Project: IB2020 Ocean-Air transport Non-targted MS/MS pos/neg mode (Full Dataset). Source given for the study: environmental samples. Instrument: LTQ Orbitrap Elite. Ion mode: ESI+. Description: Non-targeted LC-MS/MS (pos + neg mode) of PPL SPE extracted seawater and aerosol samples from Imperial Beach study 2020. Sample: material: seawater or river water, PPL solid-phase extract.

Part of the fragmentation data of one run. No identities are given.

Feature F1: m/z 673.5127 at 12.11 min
| mass | I |
| :--- | :--- |
| 93.018 | 1 |
| 94.885 | 1 |
| 127.121 | 1 |
| 142.937 | 1 |
| 166.980 | 1 |
| 168.985 | 1 |
| 361.207 | 1 |
| 385.177 | 1 |
| 432.299 | 1 |
| 463.277 | 3 |
| 464.277 | 1 |
| 517.205 | 1 |
| 529.429 | 3 |
| 571.441 | 38 |
| 572.442 | 4 |
| 631.497 | 7 |
| 634.730 | 1 |
| 673.510 | 100 |

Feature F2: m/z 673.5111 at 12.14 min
| mass | I |
| :--- | :--- |
| 56.009 | 4 |
| 65.062 | 4 |
| 69.002 | 4 |
| 74.932 | 4 |
| 86.026 | 4 |
| 115.008 | 4 |
| 133.084 | 8 |
| 160.148 | 5 |
| 161.054 | 12 |
| 190.163 | 5 |
| 250.972 | 4 |
| 290.998 | 4 |
| 379.040 | 4 |
| 464.748 | 4 |
| 571.444 | 25 |
| 614.720 | 4 |
| 631.490 | 6 |
| 673.510 | 100 |

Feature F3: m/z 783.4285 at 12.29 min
| mass | I |
| :--- | :--- |
| 230.991 | 1 |
| 270.984 | 10 |
| 273.178 | 9 |
| 274.183 | 1 |
| 288.995 | 2 |
| 307.222 | 1 |
| 329.026 | 5 |
| 453.281 | 2 |
| 470.279 | 1 |
| 555.217 | 100 |
| 556.220 | 22 |
| 783.424 | 46 |

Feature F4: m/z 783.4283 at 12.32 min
| mass | I |
| :--- | :--- |
| 270.984 | 11 |
| 273.178 | 10 |
| 288.993 | 2 |
| 307.221 | 1 |
| 329.026 | 4 |
| 453.277 | 2 |
| 555.217 | 100 |
| 556.221 | 25 |
| 557.218 | 2 |
| 783.425 | 49 |

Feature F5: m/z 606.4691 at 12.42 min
| mass | I |
| :--- | :--- |
| 56.947 | 2 |
| 106.124 | 2 |
| 112.890 | 2 |
| 114.870 | 2 |
| 133.063 | 2 |
| 148.853 | 2 |
| 199.221 | 2 |
| 208.897 | 3 |
| 218.899 | 2 |
| 252.920 | 2 |
| 255.306 | 2 |
| 289.744 | 2 |
| 291.108 | 2 |
| 334.235 | 23 |
| 348.248 | 45 |
| 362.264 | 2 |
| 409.232 | 2 |
| 606.475 | 100 |

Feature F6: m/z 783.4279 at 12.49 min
| mass | I |
| :--- | :--- |
| 230.992 | 1 |
| 270.984 | 12 |
| 273.178 | 10 |
| 274.182 | 2 |
| 288.994 | 2 |
| 307.222 | 1 |
| 329.026 | 5 |
| 453.279 | 2 |
| 555.217 | 100 |
| 556.221 | 29 |
| 557.219 | 8 |
| 783.425 | 49 |

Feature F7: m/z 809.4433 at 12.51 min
| mass | I |
| :--- | :--- |
| 71.060 | 1 |
| 109.981 | 1 |
| 270.984 | 14 |
| 273.178 | 7 |
| 288.994 | 3 |
| 299.194 | 8 |
| 329.026 | 9 |
| 453.283 | 1 |
| 458.959 | 1 |
| 531.888 | 1 |
| 555.217 | 100 |
| 556.220 | 10 |
| 557.843 | 1 |
| 581.232 | 56 |
| 582.237 | 6 |
| 648.875 | 2 |
| 807.425 | 1 |
| 809.439 | 78 |

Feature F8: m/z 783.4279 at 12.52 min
| mass | I |
| :--- | :--- |
| 230.992 | 1 |
| 270.984 | 12 |
| 273.178 | 10 |
| 274.182 | 2 |
| 288.994 | 2 |
| 307.222 | 1 |
| 329.026 | 5 |
| 453.280 | 2 |
| 555.217 | 100 |
| 556.220 | 29 |
| 557.218 | 8 |
| 783.424 | 48 |

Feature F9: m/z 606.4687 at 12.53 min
| mass | I |
| :--- | :--- |
| 53.903 | 1 |
| 90.890 | 1 |
| 119.857 | 1 |
| 168.847 | 1 |
| 180.142 | 1 |
| 237.278 | 1 |
| 237.920 | 1 |
| 248.142 | 1 |
| 251.136 | 1 |
| 259.893 | 1 |
| 283.973 | 1 |
| 334.235 | 12 |
| 348.248 | 53 |
| 352.249 | 3 |
| 476.337 | 2 |
| 484.694 | 1 |
| 524.971 | 1 |
| 606.469 | 100 |

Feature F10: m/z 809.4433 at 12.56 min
| mass | I |
| :--- | :--- |
| 230.992 | 2 |
| 270.984 | 19 |
| 271.987 | 1 |
| 273.179 | 6 |
| 288.994 | 4 |
| 299.194 | 9 |
| 307.223 | 1 |
| 329.026 | 8 |
| 453.277 | 1 |
| 479.295 | 1 |
| 555.217 | 100 |
| 556.220 | 22 |
| 581.232 | 53 |
| 581.309 | 1 |
| 582.236 | 14 |
| 809.439 | 64 |

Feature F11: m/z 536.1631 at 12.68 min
| mass | I |
| :--- | :--- |
| 91.057 | 4 |
| 108.054 | 2 |
| 149.044 | 13 |
| 167.054 | 29 |
| 168.121 | 2 |
| 221.084 | 2 |
| 223.062 | 8 |
| 225.042 | 3 |
| 239.093 | 9 |
| 281.049 | 12 |
| 286.243 | 3 |
| 299.059 | 100 |
| 341.015 | 2 |
| 344.975 | 16 |
| 359.026 | 15 |
| 400.169 | 2 |
| 415.033 | 16 |
| 418.762 | 2 |

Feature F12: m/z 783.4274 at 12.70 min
| mass | I |
| :--- | :--- |
| 230.992 | 2 |
| 270.984 | 12 |
| 273.178 | 9 |
| 274.182 | 2 |
| 288.995 | 2 |
| 307.222 | 2 |
| 329.025 | 5 |
| 453.280 | 2 |
| 555.217 | 100 |
| 556.220 | 28 |
| 557.218 | 8 |
| 783.424 | 46 |

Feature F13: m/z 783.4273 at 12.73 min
| mass | I |
| :--- | :--- |
| 230.992 | 2 |
| 270.984 | 12 |
| 271.987 | 1 |
| 273.178 | 10 |
| 274.181 | 1 |
| 288.994 | 2 |
| 307.221 | 1 |
| 329.026 | 5 |
| 453.277 | 2 |
| 555.217 | 100 |
| 555.324 | 3 |
| 556.220 | 26 |
| 557.218 | 8 |
| 783.424 | 50 |

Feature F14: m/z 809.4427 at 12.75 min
| mass | I |
| :--- | :--- |
| 230.991 | 3 |
| 270.984 | 21 |
| 273.178 | 8 |
| 288.995 | 3 |
| 299.194 | 10 |
| 300.197 | 2 |
| 323.037 | 2 |
| 329.025 | 11 |
| 453.275 | 2 |
| 479.288 | 2 |
| 553.194 | 2 |
| 555.217 | 100 |
| 555.334 | 3 |
| 556.220 | 18 |
| 581.233 | 61 |
| 582.235 | 13 |
| 583.239 | 2 |
| 809.439 | 74 |

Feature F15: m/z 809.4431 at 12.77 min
| mass | I |
| :--- | :--- |
| 230.991 | 2 |
| 270.984 | 19 |
| 273.179 | 6 |
| 288.995 | 3 |
| 299.194 | 9 |
| 300.198 | 2 |
| 323.036 | 1 |
| 329.026 | 9 |
| 453.277 | 1 |
| 553.196 | 2 |
| 555.217 | 100 |
| 555.289 | 3 |
| 556.220 | 16 |
| 581.232 | 54 |
| 582.237 | 11 |
| 583.241 | 2 |
| 809.439 | 73 |

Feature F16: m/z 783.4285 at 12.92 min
| mass | I |
| :--- | :--- |
| 230.992 | 2 |
| 270.984 | 11 |
| 273.178 | 9 |
| 274.182 | 1 |
| 288.994 | 2 |
| 307.224 | 1 |
| 329.025 | 5 |
| 453.279 | 2 |
| 555.217 | 100 |
| 556.220 | 24 |
| 557.215 | 1 |
| 783.424 | 47 |

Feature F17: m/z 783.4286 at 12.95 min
| mass | I |
| :--- | :--- |
| 230.991 | 2 |
| 270.984 | 10 |
| 273.179 | 9 |
| 274.180 | 1 |
| 288.996 | 2 |
| 307.222 | 2 |
| 329.026 | 5 |
| 453.278 | 1 |
| 555.217 | 100 |
| 555.325 | 3 |
| 556.221 | 22 |
| 783.425 | 49 |

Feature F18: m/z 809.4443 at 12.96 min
| mass | I |
| :--- | :--- |
| 67.946 | 1 |
| 129.954 | 2 |
| 135.037 | 2 |
| 140.938 | 1 |
| 270.984 | 21 |
| 273.178 | 9 |
| 288.996 | 3 |
| 299.194 | 8 |
| 329.026 | 11 |
| 336.360 | 1 |
| 479.294 | 2 |
| 510.514 | 1 |
| 555.217 | 100 |
| 556.222 | 5 |
| 581.232 | 68 |
| 582.233 | 5 |
| 743.568 | 1 |
| 809.439 | 84 |

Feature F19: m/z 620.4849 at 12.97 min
| mass | I |
| :--- | :--- |
| 50.960 | 4 |
| 63.919 | 4 |
| 70.062 | 4 |
| 142.070 | 4 |
| 188.965 | 4 |
| 195.046 | 5 |
| 201.102 | 4 |
| 214.854 | 4 |
| 297.674 | 5 |
| 348.248 | 100 |
| 432.978 | 5 |
| 449.517 | 5 |
| 560.633 | 5 |

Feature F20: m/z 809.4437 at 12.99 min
| mass | I |
| :--- | :--- |
| 127.121 | 1 |
| 230.992 | 2 |
| 249.004 | 1 |
| 270.984 | 20 |
| 273.179 | 8 |
| 288.994 | 3 |
| 299.194 | 13 |
| 329.026 | 12 |
| 441.329 | 1 |
| 453.278 | 1 |
| 475.909 | 1 |
| 555.218 | 100 |
| 556.222 | 11 |
| 580.953 | 2 |
| 581.233 | 80 |
| 582.238 | 10 |
| 640.274 | 1 |
| 809.440 | 82 |

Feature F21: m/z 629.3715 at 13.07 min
| mass | I |
| :--- | :--- |
| 629.369 | 100 |
| 629.498 | 3 |

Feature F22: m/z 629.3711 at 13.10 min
| mass | I |
| :--- | :--- |
| 629.369 | 100 |

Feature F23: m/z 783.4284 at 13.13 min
| mass | I |
| :--- | :--- |
| 230.990 | 1 |
| 270.984 | 11 |
| 273.178 | 8 |
| 285.238 | 2 |
| 286.243 | 1 |
| 288.994 | 1 |
| 307.220 | 1 |
| 329.027 | 4 |
| 453.279 | 1 |
| 555.217 | 100 |
| 556.221 | 12 |
| 783.424 | 54 |

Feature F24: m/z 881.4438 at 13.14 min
| mass | I |
| :--- | :--- |
| 198.963 | 2 |
| 230.991 | 2 |
| 270.984 | 34 |
| 271.988 | 2 |
| 288.994 | 6 |
| 321.178 | 17 |
| 322.182 | 3 |
| 323.036 | 2 |
| 323.193 | 20 |
| 324.195 | 3 |
| 329.026 | 21 |
| 501.277 | 2 |
| 603.217 | 100 |
| 604.219 | 25 |
| 605.232 | 77 |
| 605.316 | 2 |
| 606.235 | 20 |
| 881.439 | 57 |

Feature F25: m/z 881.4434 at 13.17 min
| mass | I |
| :--- | :--- |
| 198.963 | 2 |
| 230.991 | 2 |
| 270.984 | 34 |
| 288.995 | 6 |
| 321.178 | 16 |
| 322.182 | 3 |
| 323.038 | 2 |
| 323.194 | 17 |
| 324.196 | 2 |
| 329.026 | 19 |
| 355.221 | 2 |
| 357.238 | 2 |
| 503.293 | 2 |
| 603.217 | 100 |
| 604.220 | 28 |
| 605.233 | 77 |
| 606.237 | 20 |
| 881.439 | 57 |

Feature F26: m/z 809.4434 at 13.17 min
| mass | I |
| :--- | :--- |
| 128.077 | 1 |
| 230.990 | 2 |
| 270.984 | 19 |
| 273.178 | 9 |
| 287.143 | 2 |
| 288.994 | 3 |
| 299.195 | 11 |
| 323.040 | 1 |
| 329.025 | 9 |
| 333.236 | 1 |
| 410.054 | 1 |
| 479.295 | 1 |
| 499.324 | 1 |
| 555.217 | 97 |
| 556.220 | 16 |
| 581.233 | 86 |
| 582.237 | 14 |
| 809.439 | 100 |

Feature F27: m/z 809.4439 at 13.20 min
| mass | I |
| :--- | :--- |
| 203.805 | 1 |
| 230.990 | 3 |
| 270.984 | 19 |
| 273.178 | 11 |
| 288.993 | 5 |
| 299.194 | 11 |
| 329.025 | 10 |
| 354.057 | 1 |
| 458.360 | 1 |
| 479.296 | 1 |
| 555.217 | 100 |
| 556.222 | 14 |
| 565.117 | 1 |
| 581.233 | 86 |
| 582.235 | 12 |
| 583.434 | 1 |
| 655.771 | 1 |
| 809.439 | 93 |

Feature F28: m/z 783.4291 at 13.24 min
| mass | I |
| :--- | :--- |
| 230.991 | 1 |
| 270.984 | 11 |
| 273.179 | 9 |
| 285.239 | 1 |
| 286.243 | 1 |
| 288.995 | 2 |
| 307.223 | 1 |
| 311.254 | 1 |
| 329.026 | 5 |
| 453.275 | 1 |
| 555.217 | 100 |
| 556.219 | 7 |
| 783.424 | 41 |

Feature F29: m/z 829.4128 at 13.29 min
| mass | I |
| :--- | :--- |
| 270.984 | 11 |
| 273.178 | 4 |
| 307.224 | 1 |
| 319.162 | 13 |
| 329.025 | 14 |
| 453.276 | 2 |
| 531.356 | 1 |
| 555.217 | 100 |
| 556.222 | 7 |
| 601.202 | 15 |
| 829.408 | 30 |

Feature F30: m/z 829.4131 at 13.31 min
| mass | I |
| :--- | :--- |
| 128.944 | 1 |
| 270.984 | 10 |
| 273.178 | 3 |
| 288.995 | 1 |
| 307.225 | 1 |
| 319.163 | 11 |
| 329.026 | 12 |
| 453.276 | 2 |
| 531.362 | 1 |
| 555.218 | 100 |
| 556.221 | 4 |
| 601.202 | 14 |
| 829.409 | 34 |

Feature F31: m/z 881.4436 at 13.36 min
| mass | I |
| :--- | :--- |
| 148.026 | 3 |
| 243.119 | 3 |
| 270.984 | 29 |
| 288.995 | 6 |
| 321.177 | 13 |
| 323.194 | 16 |
| 329.026 | 18 |
| 367.675 | 3 |
| 488.849 | 3 |
| 501.278 | 3 |
| 521.135 | 3 |
| 579.211 | 3 |
| 602.846 | 3 |
| 603.217 | 100 |
| 605.232 | 69 |
| 764.522 | 5 |
| 775.866 | 4 |
| 881.439 | 66 |

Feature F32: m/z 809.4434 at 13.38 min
| mass | I |
| :--- | :--- |
| 115.110 | 2 |
| 195.152 | 2 |
| 270.984 | 16 |
| 273.178 | 9 |
| 288.994 | 4 |
| 299.195 | 8 |
| 329.027 | 10 |
| 427.982 | 2 |
| 555.217 | 100 |
| 581.232 | 81 |
| 581.406 | 4 |
| 582.230 | 3 |
| 583.415 | 5 |
| 592.154 | 2 |
| 593.980 | 2 |
| 627.445 | 2 |
| 741.526 | 2 |
| 809.439 | 96 |

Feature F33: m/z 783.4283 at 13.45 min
| mass | I |
| :--- | :--- |
| 125.876 | 1 |
| 230.992 | 2 |
| 270.984 | 10 |
| 273.178 | 9 |
| 285.242 | 1 |
| 288.995 | 2 |
| 307.222 | 1 |
| 329.026 | 3 |
| 370.123 | 1 |
| 453.280 | 2 |
| 555.217 | 100 |
| 556.222 | 3 |
| 557.411 | 3 |
| 783.424 | 51 |

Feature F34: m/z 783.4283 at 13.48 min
| mass | I |
| :--- | :--- |
| 230.992 | 1 |
| 270.984 | 10 |
| 273.179 | 9 |
| 288.995 | 2 |
| 312.259 | 1 |
| 329.025 | 5 |
| 453.280 | 1 |
| 555.217 | 100 |
| 556.219 | 5 |
| 557.410 | 3 |
| 783.424 | 56 |

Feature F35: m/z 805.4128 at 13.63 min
| mass | I |
| :--- | :--- |
| 123.830 | 4 |
| 148.924 | 6 |
| 152.015 | 4 |
| 202.995 | 4 |
| 270.985 | 22 |
| 273.178 | 13 |
| 282.016 | 4 |
| 295.161 | 15 |
| 313.290 | 4 |
| 329.026 | 16 |
| 345.019 | 6 |
| 405.700 | 4 |
| 484.093 | 4 |
| 555.217 | 100 |
| 577.201 | 100 |
| 652.305 | 4 |
| 663.270 | 4 |
| 805.409 | 79 |

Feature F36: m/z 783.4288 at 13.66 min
| mass | I |
| :--- | :--- |
| 230.994 | 3 |
| 249.005 | 1 |
| 270.985 | 10 |
| 273.179 | 9 |
| 285.243 | 3 |
| 288.994 | 3 |
| 307.226 | 2 |
| 319.028 | 1 |
| 325.233 | 7 |
| 329.027 | 5 |
| 329.207 | 2 |
| 341.046 | 1 |
| 347.219 | 6 |
| 453.277 | 3 |
| 555.217 | 100 |
| 556.221 | 3 |
| 557.414 | 26 |
| 783.424 | 50 |

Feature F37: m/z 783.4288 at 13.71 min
| mass | I |
| :--- | :--- |
| 71.006 | 1 |
| 128.909 | 1 |
| 230.991 | 2 |
| 270.985 | 7 |
| 273.178 | 8 |
| 285.239 | 3 |
| 288.996 | 1 |
| 307.221 | 3 |
| 325.235 | 5 |
| 329.026 | 5 |
| 347.216 | 4 |
| 387.973 | 2 |
| 453.277 | 2 |
| 544.526 | 1 |
| 555.217 | 100 |
| 555.291 | 3 |
| 557.414 | 23 |
| 783.424 | 52 |

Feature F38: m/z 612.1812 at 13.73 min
| mass | I |
| :--- | :--- |
| 91.057 | 36 |
| 149.044 | 14 |
| 167.055 | 22 |
| 221.083 | 15 |
| 239.094 | 39 |
| 240.095 | 12 |
| 241.091 | 16 |
| 285.008 | 27 |
| 286.009 | 11 |
| 287.006 | 20 |
| 299.060 | 29 |
| 300.061 | 13 |
| 301.058 | 29 |
| 355.068 | 58 |
| 356.069 | 37 |
| 357.066 | 100 |
| 375.076 | 9 |
| 420.991 | 17 |

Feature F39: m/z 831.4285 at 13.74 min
| mass | I |
| :--- | :--- |
| 270.984 | 16 |
| 273.178 | 8 |
| 288.076 | 1 |
| 288.994 | 2 |
| 321.179 | 13 |
| 329.025 | 9 |
| 449.323 | 1 |
| 501.281 | 1 |
| 555.218 | 100 |
| 556.219 | 10 |
| 557.216 | 1 |
| 559.533 | 1 |
| 581.235 | 1 |
| 603.217 | 45 |
| 604.220 | 4 |
| 628.637 | 1 |
| 716.232 | 1 |
| 831.424 | 65 |

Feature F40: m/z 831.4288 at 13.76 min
| mass | I |
| :--- | :--- |
| 230.992 | 2 |
| 270.984 | 21 |
| 273.178 | 8 |
| 288.995 | 4 |
| 321.178 | 12 |
| 322.183 | 2 |
| 323.038 | 2 |
| 329.026 | 12 |
| 330.029 | 1 |
| 501.273 | 1 |
| 555.217 | 100 |
| 556.221 | 18 |
| 581.232 | 1 |
| 603.217 | 52 |
| 604.220 | 10 |
| 831.424 | 54 |

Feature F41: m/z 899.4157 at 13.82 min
| mass | I |
| :--- | :--- |
| 68.941 | 3 |
| 132.855 | 3 |
| 148.925 | 6 |
| 235.027 | 3 |
| 270.984 | 9 |
| 273.178 | 3 |
| 280.754 | 3 |
| 321.178 | 5 |
| 329.022 | 3 |
| 345.021 | 6 |
| 415.461 | 3 |
| 446.673 | 3 |
| 505.112 | 3 |
| 510.761 | 3 |
| 555.217 | 58 |
| 582.165 | 3 |
| 603.217 | 36 |
| 831.424 | 100 |

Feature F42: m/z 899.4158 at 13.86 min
| mass | I |
| :--- | :--- |
| 63.927 | 2 |
| 70.996 | 2 |
| 109.043 | 2 |
| 116.090 | 3 |
| 131.995 | 3 |
| 175.954 | 2 |
| 211.768 | 3 |
| 232.946 | 6 |
| 259.889 | 3 |
| 270.984 | 10 |
| 273.178 | 3 |
| 321.179 | 6 |
| 329.025 | 5 |
| 345.020 | 11 |
| 364.878 | 3 |
| 555.217 | 68 |
| 603.218 | 49 |
| 831.424 | 100 |

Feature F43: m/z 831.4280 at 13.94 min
| mass | I |
| :--- | :--- |
| 67.040 | 4 |
| 196.152 | 4 |
| 200.225 | 4 |
| 270.985 | 21 |
| 273.180 | 7 |
| 283.019 | 9 |
| 285.242 | 7 |
| 321.180 | 13 |
| 329.027 | 16 |
| 411.680 | 4 |
| 465.379 | 6 |
| 507.791 | 4 |
| 555.217 | 100 |
| 603.218 | 71 |
| 612.830 | 4 |
| 782.242 | 4 |
| 801.955 | 4 |
| 831.424 | 85 |

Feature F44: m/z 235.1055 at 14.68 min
| mass | I |
| :--- | :--- |
| 111.053 | 16 |
| 147.079 | 4 |
| 151.038 | 43 |
| 161.094 | 2 |
| 161.131 | 2 |
| 175.074 | 5 |
| 175.111 | 4 |
| 175.148 | 2 |
| 179.105 | 2 |
| 189.090 | 4 |
| 189.125 | 4 |
| 193.121 | 2 |
| 203.069 | 2 |
| 207.051 | 4 |
| 207.136 | 3 |
| 217.084 | 4 |
| 217.120 | 6 |
| 235.104 | 100 |

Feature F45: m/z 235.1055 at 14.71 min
| mass | I |
| :--- | :--- |
| 111.053 | 13 |
| 147.079 | 2 |
| 151.038 | 45 |
| 151.074 | 2 |
| 161.094 | 2 |
| 175.074 | 4 |
| 175.111 | 6 |
| 179.068 | 2 |
| 179.105 | 4 |
| 189.090 | 2 |
| 189.126 | 3 |
| 203.069 | 2 |
| 207.052 | 3 |
| 207.100 | 2 |
| 211.926 | 2 |
| 217.085 | 3 |
| 217.120 | 5 |
| 235.104 | 100 |

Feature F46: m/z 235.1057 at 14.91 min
| mass | I |
| :--- | :--- |
| 111.053 | 17 |
| 137.095 | 2 |
| 147.080 | 2 |
| 151.038 | 43 |
| 161.096 | 2 |
| 175.074 | 4 |
| 175.111 | 4 |
| 179.106 | 4 |
| 189.090 | 5 |
| 189.127 | 3 |
| 193.122 | 2 |
| 203.069 | 2 |
| 203.107 | 3 |
| 207.053 | 4 |
| 207.101 | 3 |
| 217.086 | 4 |
| 217.121 | 4 |
| 235.106 | 100 |

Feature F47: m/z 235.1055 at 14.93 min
| mass | I |
| :--- | :--- |
| 111.053 | 16 |
| 115.035 | 2 |
| 151.038 | 50 |
| 151.074 | 2 |
| 161.095 | 3 |
| 161.131 | 2 |
| 175.074 | 5 |
| 175.110 | 5 |
| 179.105 | 5 |
| 189.126 | 3 |
| 193.084 | 2 |
| 203.068 | 2 |
| 207.052 | 4 |
| 207.100 | 4 |
| 217.084 | 4 |
| 217.120 | 5 |
| 217.156 | 2 |
| 235.104 | 100 |

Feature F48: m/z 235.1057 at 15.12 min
| mass | I |
| :--- | :--- |
| 95.085 | 2 |
| 111.053 | 16 |
| 132.993 | 2 |
| 147.079 | 2 |
| 147.116 | 3 |
| 151.038 | 49 |
| 161.095 | 4 |
| 175.074 | 6 |
| 175.111 | 5 |
| 179.070 | 3 |
| 179.106 | 6 |
| 189.090 | 5 |
| 189.126 | 4 |
| 203.069 | 2 |
| 207.101 | 4 |
| 217.084 | 4 |
| 217.121 | 6 |
| 235.105 | 100 |
